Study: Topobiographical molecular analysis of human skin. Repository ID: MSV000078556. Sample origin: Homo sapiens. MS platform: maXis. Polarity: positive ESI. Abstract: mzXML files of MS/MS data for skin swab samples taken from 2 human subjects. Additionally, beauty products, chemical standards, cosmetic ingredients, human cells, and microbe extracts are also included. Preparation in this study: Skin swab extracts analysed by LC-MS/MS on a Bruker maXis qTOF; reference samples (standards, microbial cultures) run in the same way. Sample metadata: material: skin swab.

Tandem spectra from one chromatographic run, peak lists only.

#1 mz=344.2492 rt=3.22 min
{"MZ": [105.0326, 109.1003, 123.1164, 137.0603, 149.1321, 159.1154, 163.0748, 164.0739, 181.0496, 199.0580, 214.1427, 215.1764, 233.1881, 251.1995, 252.2048, 269.2117, 280.2296, 308.2223, 309.2196, 325.0926, 326.2297, 327.2324], "int": [320, 165, 185, 165, 196, 127, 931, 182, 430, 151, 130, 201, 229, 1000, 196, 162, 141, 380, 127, 179, 645, 138]}

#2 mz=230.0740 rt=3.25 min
{"MZ": [105.0330, 133.1007, 149.0590, 150.0620, 160.9892, 191.0640, 197.0116, 207.0507, 211.0960, 212.1003, 220.0798], "int": [356, 30, 1000, 155, 42, 31, 41, 42, 463, 116, 30]}

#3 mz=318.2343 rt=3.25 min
{"MZ": [95.0853, 109.1028, 119.0863, 123.1152, 149.0613, 149.1351, 165.1574, 189.1629, 190.1669, 191.1641, 207.1730, 208.1777, 211.1286, 223.1684, 236.1992, 264.1935, 267.2022, 282.2057, 283.2115, 298.2001, 300.2172, 316.2311], "int": [83, 104, 67, 89, 71, 44, 56, 359, 67, 42, 314, 113, 39, 45, 69, 112, 99, 1000, 210, 65, 131, 52]}

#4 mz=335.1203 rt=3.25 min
{"MZ": [105.0347, 117.0683, 125.0571, 132.1001, 137.0640, 149.0583, 160.9831, 177.1277, 201.0782, 211.0766, 229.0633, 230.0720, 232.0705, 267.0524, 276.3326, 297.2058, 308.1717, 310.1821, 314.0568, 315.1960, 319.2758, 325.1938], "int": [696, 478, 565, 652, 565, 717, 435, 543, 435, 587, 609, 1000, 565, 521, 521, 478, 565, 848, 456, 500, 456, 456]}

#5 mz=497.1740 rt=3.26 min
{"MZ": [97.0258, 125.0604, 151.0386, 152.0423, 153.0545, 154.0613, 169.0501, 185.0805, 253.0737, 257.2164, 269.0792, 275.0918, 293.1023, 295.0825, 297.1497, 299.1664, 313.0908, 314.0954, 337.1053, 450.4209, 477.3210, 489.5007], "int": [39, 92, 1000, 55, 71, 67, 217, 290, 47, 45, 41, 63, 47, 168, 66, 39, 343, 58, 64, 39, 60, 41]}

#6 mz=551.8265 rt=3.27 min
{"MZ": [132.1015, 173.1249, 201.1221, 219.1300, 237.1337, 238.1375, 251.1552, 253.0969, 254.1581, 339.1025, 349.7063, 351.2176, 365.1175, 373.2261, 384.2060, 403.1660, 442.7564, 451.7531, 458.9345, 487.2712, 524.3071, 539.5089], "int": [280, 1000, 384, 424, 248, 280, 344, 224, 384, 264, 232, 224, 248, 280, 408, 240, 328, 632, 248, 232, 232, 488]}

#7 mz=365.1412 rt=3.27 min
{"MZ": [109.1001, 150.1348, 151.0400, 153.1243, 161.1320, 185.1173, 195.0982, 205.0833, 227.0933, 233.1905, 251.1992, 252.1989, 281.2283, 294.2037, 303.1172, 306.0704, 308.2245, 309.1778, 309.2281, 326.2312, 327.2354, 365.1364], "int": [30, 31, 48, 29, 45, 42, 33, 37, 29, 37, 153, 71, 41, 33, 33, 28, 54, 46, 61, 100, 200, 1000]}

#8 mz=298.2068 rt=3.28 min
{"MZ": [95.0851, 105.0710, 109.1025, 141.0932, 145.1007, 147.1164, 163.1489, 175.1132, 177.1608, 187.1480, 188.1467, 200.1282, 205.1582, 206.1598, 223.1683, 224.1714, 241.1821, 252.1972, 257.2420, 280.1886, 282.2047, 298.2026], "int": [167, 145, 129, 164, 142, 263, 124, 153, 148, 444, 121, 134, 237, 167, 1000, 282, 159, 212, 142, 161, 121, 436]}

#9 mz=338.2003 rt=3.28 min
{"MZ": [111.0862, 120.9948, 134.0682, 167.1386, 177.0736, 209.0765, 228.1314, 233.0499, 233.1046, 261.1475, 264.1993, 270.0946, 281.0728, 294.8556, 299.0633, 300.1509, 303.0793, 303.1919, 316.0615, 320.1812, 321.1617, 336.1766], "int": [600, 550, 525, 500, 700, 525, 600, 550, 500, 550, 575, 500, 650, 575, 550, 525, 525, 500, 550, 925, 575, 1000]}

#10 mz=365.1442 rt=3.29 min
{"MZ": [93.0699, 147.1192, 155.1065, 169.1232, 185.1170, 199.1038, 214.1446, 215.1804, 233.1896, 234.1935, 251.1266, 251.2012, 252.2023, 254.1653, 269.2146, 270.2113, 308.2245, 309.2255, 326.2324, 326.4069, 327.2343, 344.2423], "int": [206, 163, 206, 238, 238, 175, 375, 206, 306, 194, 325, 881, 388, 175, 231, 200, 562, 425, 1000, 212, 819, 194]}

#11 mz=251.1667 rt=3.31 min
{"MZ": [109.1104, 118.0644, 121.1063, 127.0731, 139.1077, 143.0834, 157.0640, 173.0982, 179.0025, 179.0344, 189.0903, 191.1094, 199.1438, 202.1116, 208.1718, 209.0247, 218.1079, 231.0599, 232.0826, 235.0455, 235.1247, 247.0816], "int": [883, 618, 647, 588, 559, 677, 677, 706, 618, 559, 618, 647, 559, 736, 765, 588, 618, 677, 618, 618, 647, 1000]}

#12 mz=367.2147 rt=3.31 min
{"MZ": [96.0451, 111.1135, 119.0820, 121.0414, 151.0914, 194.0883, 195.0946, 199.0842, 224.0830, 243.1009, 251.1254, 252.2049, 253.2077, 265.1514, 291.1578, 293.1388, 311.1697, 334.2053, 365.0838, 365.1350, 365.1908, 367.2108], "int": [46, 46, 63, 61, 41, 43, 53, 40, 39, 66, 257, 43, 39, 46, 53, 49, 41, 39, 46, 1000, 96, 314]}

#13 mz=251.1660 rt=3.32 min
{"MZ": [94.0716, 95.0907, 106.9898, 109.1021, 117.0791, 122.0688, 125.0615, 133.1007, 147.0782, 147.1168, 193.1210, 200.1010, 204.1719, 205.0564, 215.0587, 217.1266, 217.1604, 221.0809, 223.1702, 233.0590, 247.1098, 249.1223], "int": [687, 625, 719, 656, 656, 781, 594, 687, 625, 594, 812, 719, 719, 625, 625, 1000, 719, 844, 781, 750, 656, 750]}

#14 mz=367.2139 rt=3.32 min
{"MZ": [151.1134, 163.0712, 174.0544, 205.1276, 207.0916, 230.0515, 233.1167, 251.1259, 251.1994, 252.1314, 259.0790, 261.9610, 265.1426, 268.1469, 291.1550, 309.1688, 310.1716, 327.2021, 349.1637, 365.1355, 365.1904, 367.2093], "int": [53, 47, 47, 61, 55, 47, 98, 178, 47, 78, 49, 51, 69, 53, 86, 82, 73, 47, 86, 1000, 112, 461]}

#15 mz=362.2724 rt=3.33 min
{"MZ": [105.0335, 143.1096, 161.1320, 163.0746, 163.1068, 164.0758, 181.0920, 193.0951, 215.1818, 227.1696, 230.1377, 233.1887, 243.0947, 251.1990, 252.2030, 254.1748, 280.2224, 308.2232, 309.2134, 324.2151, 326.2316, 327.2373], "int": [652, 142, 132, 1000, 122, 118, 152, 101, 216, 166, 105, 220, 139, 399, 226, 101, 101, 223, 135, 152, 777, 277]}

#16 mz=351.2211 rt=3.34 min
{"MZ": [110.0701, 111.0758, 158.1074, 167.0384, 167.0655, 175.0737, 193.0150, 195.0896, 223.0692, 227.0964, 249.1489, 273.1226, 288.0799, 289.0778, 297.1579, 324.1477, 327.1673, 330.0605, 333.2044, 335.1876, 349.1553, 349.1963], "int": [451, 392, 451, 412, 608, 470, 510, 392, 490, 412, 412, 412, 1000, 412, 451, 451, 451, 412, 608, 451, 667, 647]}

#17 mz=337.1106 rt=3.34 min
{"MZ": [114.0651, 133.0847, 148.0493, 169.1989, 176.0670, 182.0857, 187.0561, 193.0730, 196.0379, 221.1578, 225.0932, 235.0950, 247.1692, 280.0338, 283.1971, 292.0965, 298.0601, 299.0909, 299.8788, 314.0886, 319.0273, 335.1835], "int": [197, 165, 181, 165, 189, 173, 189, 165, 181, 173, 189, 181, 173, 173, 315, 205, 221, 213, 197, 189, 181, 1000]}

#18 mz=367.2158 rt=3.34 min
{"MZ": [95.0868, 103.0572, 116.9974, 123.0484, 156.0291, 183.1174, 195.0994, 216.0864, 229.1507, 243.0933, 251.1255, 252.1274, 289.1541, 291.1554, 293.1331, 299.1854, 301.2129, 309.1626, 347.0936, 350.2086, 365.1362, 365.1937], "int": [41, 48, 39, 43, 36, 50, 36, 39, 39, 76, 235, 98, 38, 63, 63, 36, 43, 79, 38, 38, 1000, 130]}

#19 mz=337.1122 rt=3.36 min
{"MZ": [105.0326, 133.1053, 137.0942, 139.0451, 145.0883, 151.1143, 153.0554, 163.1169, 183.1497, 197.0078, 257.1845, 265.1805, 278.1568, 285.1914, 290.0914, 299.0391, 299.0873, 305.1423, 307.1498, 309.1044, 313.2010, 335.1833], "int": [125, 125, 143, 179, 125, 137, 155, 149, 167, 131, 131, 137, 137, 125, 167, 125, 137, 143, 167, 155, 143, 1000]}

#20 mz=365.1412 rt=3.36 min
{"MZ": [110.1013, 115.0547, 139.0357, 165.0756, 165.0986, 167.0690, 175.1093, 211.0997, 233.1258, 243.0974, 250.0849, 250.1227, 251.1263, 265.2539, 270.2220, 291.1557, 307.1463, 309.1682, 310.1680, 349.1993, 363.1753, 363.2175], "int": [441, 441, 559, 407, 441, 475, 407, 441, 424, 559, 458, 441, 1000, 475, 407, 508, 593, 644, 678, 543, 1000, 424]}

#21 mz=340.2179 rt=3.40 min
{"MZ": [105.0346, 109.0647, 121.1024, 163.0748, 171.1009, 173.1317, 182.1165, 200.1290, 229.1611, 247.1688, 248.1713, 249.1844, 250.1895, 265.1795, 266.1780, 267.1959, 268.2006, 306.2111, 322.2021, 323.1985, 324.2132, 338.1055], "int": [417, 133, 203, 618, 165, 147, 147, 137, 151, 744, 207, 681, 144, 505, 235, 1000, 207, 137, 319, 137, 158, 337]}

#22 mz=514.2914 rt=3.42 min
{"MZ": [153.0530, 174.0858, 197.1280, 201.1234, 203.1017, 211.1633, 237.1355, 243.1455, 254.1603, 259.1556, 262.1445, 302.1655, 312.1523, 397.2482, 399.2444, 401.2268, 402.2284, 407.2270, 425.2379, 426.2397, 505.2834, 506.2734], "int": [164, 175, 203, 243, 508, 175, 458, 249, 288, 220, 169, 226, 333, 514, 175, 226, 181, 373, 1000, 412, 294, 215]}

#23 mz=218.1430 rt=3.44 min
{"MZ": [94.0716, 101.0574, 105.0714, 111.0450, 114.9652, 125.1105, 129.0545, 135.1178, 137.0985, 146.0912, 147.0513, 158.0824, 170.9128, 171.0272, 183.0991, 184.1023, 185.1139, 200.1067, 201.1122, 201.1462, 202.1178, 204.1213], "int": [59, 136, 49, 232, 47, 59, 312, 52, 63, 54, 54, 56, 49, 54, 239, 49, 54, 59, 1000, 49, 185, 52]}

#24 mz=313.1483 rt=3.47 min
{"MZ": [105.0354, 107.0494, 108.0518, 108.9651, 121.0714, 149.0593, 150.0635, 159.0364, 184.1279, 189.0918, 206.0943, 207.0991, 217.1618, 221.0367, 227.0426, 268.1532, 276.2026, 277.1277, 281.1863, 292.1203, 299.1150, 313.1443], "int": [178, 604, 135, 58, 52, 1000, 86, 54, 52, 133, 56, 226, 52, 56, 52, 54, 52, 54, 52, 54, 65, 110]}

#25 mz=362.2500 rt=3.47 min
{"MZ": [105.0340, 118.0795, 119.0495, 123.1146, 163.0737, 163.1079, 179.0797, 182.1216, 215.1860, 233.1902, 234.1897, 240.1600, 242.1378, 249.1890, 251.2013, 261.1508, 267.1953, 269.2108, 308.2206, 309.2164, 324.2153, 326.2335], "int": [339, 73, 93, 110, 1000, 110, 96, 172, 127, 181, 85, 110, 113, 186, 280, 99, 124, 85, 246, 116, 153, 319]}

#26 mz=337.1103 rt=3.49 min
{"MZ": [91.0568, 95.0500, 96.0198, 105.0674, 127.1112, 139.1132, 152.0633, 155.1066, 167.1104, 182.0669, 185.0275, 197.0749, 201.0981, 211.0638, 212.0658, 227.1025, 274.1489, 293.0910, 299.1907, 320.1770, 325.2083, 335.1810], "int": [163, 156, 156, 178, 156, 163, 193, 170, 156, 156, 156, 170, 170, 156, 156, 178, 163, 207, 207, 237, 170, 1000]}

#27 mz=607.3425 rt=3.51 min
{"MZ": [173.1281, 254.1582, 284.1591, 365.1390, 373.2364, 379.2339, 381.1918, 385.7396, 389.2072, 397.2472, 407.2263, 408.2324, 425.2379, 426.2409, 437.2187, 545.8058, 546.3004, 554.8100, 555.3088, 557.3117, 567.2987, 568.3032], "int": [263, 387, 380, 314, 621, 263, 358, 285, 256, 292, 504, 270, 1000, 365, 299, 592, 453, 438, 533, 234, 226, 256]}

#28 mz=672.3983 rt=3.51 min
{"MZ": [132.1053, 196.1437, 214.1562, 216.1302, 219.1345, 220.1358, 237.1413, 242.1492, 265.1438, 329.1855, 335.1851, 360.2558, 365.1317, 385.2148, 397.2651, 468.8832, 497.1779, 528.2255, 545.2930, 569.2969, 585.3099, 590.1748], "int": [412, 382, 1000, 456, 456, 441, 485, 559, 412, 662, 397, 426, 530, 397, 559, 426, 470, 412, 397, 412, 515, 426]}

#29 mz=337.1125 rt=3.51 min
{"MZ": [130.0649, 131.0350, 137.0993, 155.1066, 163.0788, 172.0950, 197.0916, 231.1264, 244.1959, 245.0760, 246.1168, 260.1138, 271.1610, 288.1035, 289.2048, 294.2412, 316.0403, 317.1158, 322.2459, 335.1516, 335.1837, 335.2287], "int": [237, 237, 258, 216, 237, 206, 216, 237, 206, 216, 247, 258, 216, 216, 216, 227, 237, 216, 237, 268, 1000, 216]}

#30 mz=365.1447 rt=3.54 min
{"MZ": [109.1042, 125.0971, 185.1220, 201.1508, 205.2000, 233.1907, 240.1590, 242.1363, 251.1988, 252.1330, 252.2014, 260.1557, 269.2146, 280.2282, 281.1161, 308.2213, 309.2250, 326.2338, 327.2327, 328.2426, 344.2409, 363.1764], "int": [246, 156, 212, 229, 195, 592, 190, 307, 682, 168, 1000, 402, 195, 179, 151, 313, 430, 732, 469, 268, 313, 190]}

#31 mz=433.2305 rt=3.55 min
{"MZ": [107.0490, 108.0508, 121.0619, 123.0418, 131.0473, 132.0550, 161.0945, 187.1121, 203.0698, 227.1022, 239.0929, 245.1409, 283.1678, 307.1686, 308.1707, 319.1679, 333.1804, 349.1784, 350.1837, 361.1786, 362.1884, 379.1866], "int": [312, 88, 76, 73, 226, 79, 84, 356, 153, 74, 79, 93, 120, 1000, 179, 91, 88, 354, 150, 408, 145, 78]}

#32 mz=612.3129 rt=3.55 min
{"MZ": [97.0283, 107.0495, 108.0546, 115.0390, 133.0492, 147.0783, 151.0767, 189.1283, 277.0890, 283.1690, 284.1681, 295.1022, 301.1825, 307.1691, 308.1744, 326.1828, 338.1903, 340.1348, 343.1885, 379.1891, 609.2107, 612.3079], "int": [236, 366, 122, 366, 496, 142, 165, 264, 165, 1000, 437, 291, 327, 516, 240, 122, 154, 122, 134, 138, 130, 295]}

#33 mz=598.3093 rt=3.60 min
{"MZ": [125.0012, 135.1203, 184.0734, 221.1314, 230.9906, 237.0528, 238.1378, 281.0698, 283.1153, 287.1177, 299.1942, 305.1739, 337.1638, 432.0695, 442.1881, 444.1932, 473.4890, 519.2751, 560.2906, 596.3386, 596.3866, 598.3012], "int": [98, 81, 568, 84, 88, 105, 95, 91, 84, 116, 84, 95, 88, 84, 88, 91, 95, 116, 91, 119, 84, 1000]}

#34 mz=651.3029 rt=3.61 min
{"MZ": [107.0491, 177.0950, 203.0419, 248.0611, 249.1052, 319.1802, 334.1331, 337.1045, 337.1422, 338.1035, 338.1447, 340.1534, 365.1355, 425.1186, 425.2603, 482.7411, 488.0769, 491.7050, 493.2132, 618.6536, 648.3519, 649.3472], "int": [53, 33, 59, 33, 48, 35, 100, 238, 1000, 83, 248, 42, 39, 47, 33, 33, 33, 63, 34, 40, 40, 37]}

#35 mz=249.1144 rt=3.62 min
{"MZ": [107.0496, 109.1051, 137.0618, 137.1037, 143.0407, 147.1194, 157.0517, 171.0612, 173.1349, 189.1588, 195.0608, 201.0051, 207.0775, 218.0640, 219.0046, 219.0929, 223.0040, 233.1494, 236.1169, 236.1383, 241.1358, 247.0881], "int": [761, 653, 631, 479, 544, 479, 413, 435, 479, 544, 631, 435, 435, 435, 435, 500, 522, 457, 500, 544, 609, 1000]}

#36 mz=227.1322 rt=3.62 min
{"MZ": [93.0734, 95.0858, 119.0561, 119.0864, 121.0670, 121.0989, 125.0598, 135.1170, 139.0711, 145.0995, 149.0606, 163.1112, 164.1131, 168.8294, 169.0180, 181.1223, 200.1012, 209.1160, 210.1189, 211.0970, 223.0575, 225.0389], "int": [99, 134, 103, 194, 123, 174, 126, 458, 202, 443, 403, 1000, 265, 103, 103, 593, 107, 945, 300, 111, 119, 103]}

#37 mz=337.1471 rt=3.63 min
{"MZ": [119.0864, 135.0856, 149.0648, 160.0260, 173.0538, 177.0500, 185.0898, 209.1112, 211.1461, 212.1180, 215.0822, 223.0901, 242.1063, 248.1363, 260.1493, 265.1505, 292.0898, 306.1229, 313.0606, 320.0938, 321.1727, 335.1892], "int": [414, 328, 466, 379, 397, 379, 414, 345, 345, 328, 414, 345, 397, 483, 345, 448, 345, 414, 397, 345, 431, 1000]}

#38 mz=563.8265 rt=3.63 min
{"MZ": [195.1109, 197.1281, 205.1178, 225.1245, 237.1338, 249.1059, 254.1607, 302.1708, 312.1522, 337.1046, 338.1036, 338.1916, 365.1363, 373.2319, 397.2438, 407.2281, 408.2339, 425.2387, 426.2393, 449.2364, 450.2451, 554.8154], "int": [131, 142, 140, 172, 210, 163, 430, 434, 248, 481, 170, 155, 172, 299, 530, 349, 182, 1000, 267, 184, 191, 220]}

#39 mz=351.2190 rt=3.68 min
{"MZ": [105.0796, 127.1471, 141.9773, 142.9741, 151.0977, 175.1106, 192.1156, 195.1019, 200.9938, 205.1562, 239.0991, 241.0740, 259.1688, 263.1146, 272.0951, 289.1340, 292.1646, 293.1426, 304.1500, 330.2117, 349.1630, 349.1973], "int": [244, 256, 256, 291, 267, 244, 267, 535, 244, 267, 302, 291, 279, 279, 267, 314, 244, 476, 267, 314, 639, 1000]}

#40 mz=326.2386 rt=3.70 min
{"MZ": [119.0852, 121.1005, 123.1164, 135.1165, 137.1324, 147.1138, 149.1357, 163.1082, 165.1272, 173.1355, 205.1959, 209.1467, 215.1769, 233.1905, 234.1925, 240.1584, 241.1600, 251.1999, 252.2051, 262.2174, 285.2790, 308.2224], "int": [178, 211, 132, 224, 139, 264, 337, 129, 416, 221, 112, 125, 479, 673, 112, 1000, 238, 234, 125, 122, 158, 281]}

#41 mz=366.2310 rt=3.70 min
{"MZ": [127.1090, 155.1094, 171.0716, 192.0825, 195.0983, 196.1037, 204.0670, 207.1405, 227.1258, 247.0863, 262.1485, 265.1430, 278.1458, 282.0974, 283.1069, 307.2372, 311.0585, 317.1975, 330.1973, 347.2169, 348.2081, 349.2158], "int": [97, 77, 77, 80, 1000, 127, 100, 83, 83, 93, 80, 90, 77, 97, 90, 83, 77, 80, 123, 83, 213, 213]}

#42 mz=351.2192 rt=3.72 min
{"MZ": [105.0694, 134.1052, 147.1194, 149.1328, 151.0988, 167.0668, 169.1240, 169.9940, 179.1117, 193.1229, 194.1300, 210.1793, 212.1383, 222.1112, 241.1173, 248.1645, 251.0294, 289.1848, 307.2651, 317.9026, 349.1633, 349.1996], "int": [130, 101, 97, 106, 101, 111, 97, 101, 135, 97, 97, 97, 121, 116, 106, 106, 111, 116, 101, 111, 169, 1000]}

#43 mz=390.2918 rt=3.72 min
{"MZ": [158.0693, 171.1271, 173.1297, 193.1186, 196.1020, 206.0972, 213.1299, 242.1713, 243.2097, 261.2189, 277.2180, 279.2281, 280.2350, 308.2608, 309.2562, 336.2520, 337.2560, 352.2536, 354.2623, 355.2669, 379.2883, 387.2372], "int": [100, 96, 107, 136, 100, 111, 96, 129, 173, 483, 144, 853, 192, 133, 129, 760, 181, 129, 1000, 232, 114, 129]}

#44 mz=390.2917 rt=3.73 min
{"MZ": [97.0650, 109.0998, 131.0851, 137.1315, 183.1342, 242.1720, 243.2094, 261.2244, 262.2219, 279.2306, 280.2335, 284.2789, 308.2563, 309.2563, 334.2357, 336.2534, 337.2522, 352.2497, 353.2315, 354.2616, 355.2639, 372.2699], "int": [68, 86, 73, 91, 71, 68, 94, 137, 96, 562, 132, 68, 276, 89, 139, 519, 139, 81, 86, 1000, 235, 170]}

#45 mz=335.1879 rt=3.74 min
{"MZ": [106.0418, 135.0763, 141.0666, 147.0228, 149.0575, 150.0612, 160.9882, 175.1106, 185.0923, 202.0833, 209.0909, 227.0575, 245.1601, 248.0578, 256.0380, 271.0858, 277.0997, 279.1660, 299.2002, 317.2150, 327.8347, 333.1947], "int": [555, 445, 467, 489, 1000, 867, 511, 467, 511, 644, 666, 445, 533, 489, 578, 445, 467, 800, 445, 489, 555, 445]}

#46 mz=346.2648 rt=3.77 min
{"MZ": [107.0873, 163.0758, 164.0749, 184.0981, 207.1746, 211.1700, 217.1951, 233.1892, 235.2045, 251.1988, 275.1998, 293.2081, 294.2157, 308.2200, 309.2147, 310.2373, 311.2281, 312.2228, 326.2305, 327.2348, 328.2468, 329.2505], "int": [67, 76, 68, 68, 67, 106, 197, 142, 312, 195, 92, 211, 64, 83, 63, 1000, 312, 102, 128, 62, 203, 63]}

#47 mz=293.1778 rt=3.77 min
{"MZ": [91.0567, 105.0691, 109.0938, 125.0637, 135.1247, 139.0170, 151.0424, 151.1158, 179.0822, 183.1120, 193.1282, 193.1566, 207.0945, 209.1198, 215.1840, 221.1400, 221.1725, 242.2082, 261.0606, 277.1655, 284.1346, 291.1218], "int": [438, 313, 313, 297, 391, 328, 344, 344, 359, 328, 313, 422, 359, 1000, 391, 344, 328, 328, 344, 328, 375, 313]}

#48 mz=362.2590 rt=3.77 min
{"MZ": [105.0335, 106.0360, 115.0483, 155.1025, 163.0758, 164.0799, 165.0910, 167.1142, 197.1369, 223.2048, 230.1499, 231.0931, 236.1258, 243.1002, 251.2009, 273.1816, 277.1396, 289.1439, 308.2255, 325.2031, 326.2417, 327.2291], "int": [561, 236, 126, 126, 1000, 412, 148, 148, 137, 181, 137, 159, 137, 148, 313, 132, 154, 137, 297, 198, 253, 203]}

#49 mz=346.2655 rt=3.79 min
{"MZ": [105.0338, 109.1020, 121.1023, 123.1153, 135.1163, 151.1458, 161.1288, 163.0750, 211.1286, 211.1674, 215.1829, 216.1809, 217.1911, 218.2017, 235.2066, 293.2084, 308.2242, 310.2375, 311.2339, 312.2255, 326.2298, 328.2481], "int": [63, 69, 63, 84, 107, 78, 97, 125, 63, 78, 81, 62, 138, 94, 282, 150, 84, 1000, 187, 65, 69, 219]}

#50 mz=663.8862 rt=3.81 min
{"MZ": [132.1014, 173.1268, 219.1337, 220.1348, 312.1605, 318.2098, 351.2160, 356.2026, 379.2295, 397.2437, 407.2244, 425.2391, 426.2425, 502.2862, 557.3095, 567.3030, 588.3118, 598.3231, 598.8218, 655.3729, 656.3927, 657.3904], "int": [260, 166, 1000, 319, 200, 166, 196, 255, 170, 311, 260, 608, 162, 251, 183, 166, 170, 277, 268, 183, 230, 166]}

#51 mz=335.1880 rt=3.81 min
{"MZ": [105.0693, 106.0349, 125.1305, 127.0776, 130.0694, 137.0733, 149.0592, 150.0658, 169.1213, 191.0229, 193.0868, 207.0303, 208.1030, 234.1318, 243.2026, 254.1103, 266.1810, 281.0795, 283.1234, 301.2197, 318.2747, 333.2059], "int": [537, 683, 463, 585, 561, 463, 561, 537, 537, 683, 585, 488, 488, 512, 488, 537, 537, 561, 610, 659, 488, 1000]}

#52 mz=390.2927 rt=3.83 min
{"MZ": [95.0853, 105.0318, 137.1323, 214.1357, 217.1412, 231.1194, 243.2139, 245.1399, 254.1803, 261.2203, 279.2283, 280.2321, 282.2132, 293.2188, 297.2436, 308.2583, 321.1196, 336.2516, 337.1232, 354.2618, 355.2679, 373.2245], "int": [107, 112, 139, 89, 183, 180, 130, 109, 83, 376, 618, 186, 92, 80, 160, 109, 95, 544, 83, 1000, 426, 92]}

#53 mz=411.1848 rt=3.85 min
{"MZ": [197.0095, 217.0830, 218.0864, 223.0784, 311.1196], "int": [32, 1000, 197, 168, 92]}

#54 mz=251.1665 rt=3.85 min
{"MZ": [95.0848, 136.0462, 137.0570, 171.1365, 173.0798, 183.1174, 195.0992, 208.1660, 215.1390, 222.1139, 233.1505, 235.1739, 240.1269, 249.1475], "int": [667, 667, 633, 700, 633, 700, 633, 667, 700, 700, 500, 500, 833, 1000]}

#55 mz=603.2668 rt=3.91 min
{"MZ": [182.0480, 191.0366, 217.1369, 253.1539, 261.1073, 261.1699, 262.1125, 265.0888, 291.0099, 297.0790, 308.1054, 337.0963, 365.1357, 366.1376, 387.1390, 395.9008, 446.9294, 459.1348, 504.1974, 514.7128, 584.3636, 598.1769], "int": [64, 54, 57, 59, 151, 57, 101, 64, 59, 57, 64, 81, 1000, 420, 54, 59, 59, 57, 59, 67, 62, 67]}

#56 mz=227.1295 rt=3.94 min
{"MZ": [109.1001, 113.9680, 121.1020, 129.0735, 137.0640, 141.9417, 149.0593, 149.0963, 152.0878, 155.1054, 161.9444, 163.1195, 181.0996, 185.1545, 186.9582, 195.1341, 207.1375, 208.1345, 211.0650, 218.1307, 225.1439, 227.1263], "int": [69, 66, 63, 58, 61, 58, 219, 66, 66, 124, 66, 58, 86, 66, 63, 63, 61, 72, 58, 81, 98, 1000]}

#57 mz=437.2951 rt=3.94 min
{"MZ": [133.1007, 145.0907, 151.0718, 163.1171, 171.0429, 173.0746, 192.0714, 226.0847, 227.1243, 259.0726, 263.0371, 268.0789, 289.1473, 297.1750, 320.1363, 349.2418, 375.1674, 405.0008, 434.2444, 435.2321, 435.2688, 437.2889], "int": [84, 74, 74, 84, 74, 74, 70, 84, 205, 74, 74, 81, 74, 74, 84, 70, 87, 70, 77, 211, 242, 1000]}

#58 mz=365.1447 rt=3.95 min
{"MZ": [102.0584, 123.0837, 151.0034, 194.0883, 203.1050, 223.1000, 224.0890, 237.1536, 238.1008, 246.8848, 266.1263, 267.0576, 283.2405, 288.1170, 289.0899, 315.0866, 328.2200, 335.6828, 343.1669, 349.2864, 363.1552, 363.2076], "int": [700, 800, 933, 700, 733, 800, 900, 866, 933, 800, 833, 800, 733, 833, 800, 800, 833, 833, 800, 733, 767, 1000]}

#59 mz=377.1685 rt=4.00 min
{"MZ": [105.0342, 106.0404, 179.0036, 197.0105, 215.0236, 258.1004, 259.1046, 260.1015, 277.0710, 295.0829, 313.0952, 375.1747, 375.2154], "int": [89, 31, 51, 62, 55, 1000, 81, 32, 48, 139, 46, 36, 35]}

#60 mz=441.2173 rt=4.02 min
{"MZ": [105.0347, 166.9767, 171.1009, 189.0356, 191.0366, 197.0776, 199.0897, 219.1339, 225.0693, 233.1873, 242.1091, 261.1130, 264.0861, 267.1355, 284.8557, 322.1173, 334.0453, 376.1153, 381.2034, 391.2067, 399.1755, 438.2951], "int": [429, 446, 411, 429, 429, 464, 446, 446, 482, 482, 446, 679, 482, 607, 500, 446, 429, 411, 446, 429, 446, 1000]}
